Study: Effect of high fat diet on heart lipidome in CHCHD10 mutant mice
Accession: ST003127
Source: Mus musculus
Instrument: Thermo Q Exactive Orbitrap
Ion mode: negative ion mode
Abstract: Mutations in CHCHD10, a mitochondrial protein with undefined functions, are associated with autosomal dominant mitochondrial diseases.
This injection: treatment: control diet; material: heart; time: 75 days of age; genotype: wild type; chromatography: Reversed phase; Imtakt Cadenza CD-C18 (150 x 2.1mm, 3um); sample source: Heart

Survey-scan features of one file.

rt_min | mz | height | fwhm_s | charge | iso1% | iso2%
20.57 | 662.5740 | 2.7e5 | 12 | 1 | 46 | -
20.57 | 712.5663 | 2.6e5 | 9 | 1 | 42 | 13
20.57 | 679.5642 | 2.5e5 | 11 | 1 | 43 | -
20.57 | 889.5734 | 2.2e5 | 9 | 1 | 44 | -
20.57 | 790.5771 | 2.0e5 | 8 | 1 | 40 | -
20.57 | 870.6555 | 8.7e4 | 14 | 1 | 75 | -
20.57 | 659.5588 | 8.0e4 | 11 | 1 | 50 | -
20.57 | 919.6303 | 7.0e4 | 14 | - | - | -
20.57 | 642.5687 | 6.6e4 | 9 | - | - | -
20.57 | 917.5797 | 5.2e4 | 11 | - | - | -
20.59 | 873.5827 | 1.7e5 | 14 | 1 | 33 | -
20.59 | 788.6182 | 1.5e5 | 13 | 1 | 52 | -
20.59 | 916.5631 | 9.0e4 | 21 | - | - | -
20.59 | 715.4178 | 7.6e4 | 6 | - | - | -
20.59 | 732.5539 | 5.4e4 | 7 | 1 | 51 | -
20.59 | 941.5704 | 5.2e4 | 11 | - | - | -
20.59 | 393.1721 | 4.9e4 | 15 | - | - | -
20.59 | 933.5596 | 4.4e4 | 5 | - | - | -
20.61 | 784.5859 | 1.0e5 | 25 | - | - | -
20.61 | 826.5617 | 7.8e4 | 14 | 1 | 63 | -
20.63 | 758.5716 | 5.1e5 | 11 | 1 | 50 | 16
20.63 | 797.5906 | 4.2e5 | 9 | 1 | 31 | -
20.63 | 590.5505 | 2.3e5 | 9 | 1 | 49 | -
20.63 | 1058.6985 | 7.0e4 | 8 | 1 | 57 | -
20.65 | 990.7111 | 5.7e5 | 9 | 1 | 64 | 20
20.65 | 822.6007 | 3.4e5 | 15 | 1 | 35 | -
20.65 | 808.5852 | 1.7e5 | 9 | 1 | 45 | -
20.65 | 996.6158 | 1.6e5 | 9 | 1 | 46 | -
20.65 | 813.5392 | 1.3e5 | 12 | 1 | 43 | -
20.65 | 945.6157 | 1.2e5 | 9 | 1 | 63 | -
20.65 | 695.5469 | 9.6e4 | 23 | 1 | 60 | -
20.65 | 1013.6040 | 6.0e4 | 9 | - | - | -
20.65 | 788.5230 | 5.3e4 | 7 | - | - | -
20.65 | 1007.7011 | 5.2e4 | 11 | - | - | -
20.67 | 877.6293 | 4.8e5 | 9 | 1 | 58 | 15
20.67 | 850.6094 | 1.9e5 | 12 | - | - | -
20.67 | 936.6698 | 1.5e5 | 11 | 1 | 58 | -
20.67 | 1061.6409 | 9.0e4 | 9 | 1 | 61 | -
20.67 | 777.6372 | 8.0e4 | 12 | - | - | -
20.67 | 735.4745 | 7.6e4 | 12 | 1 | 66 | -
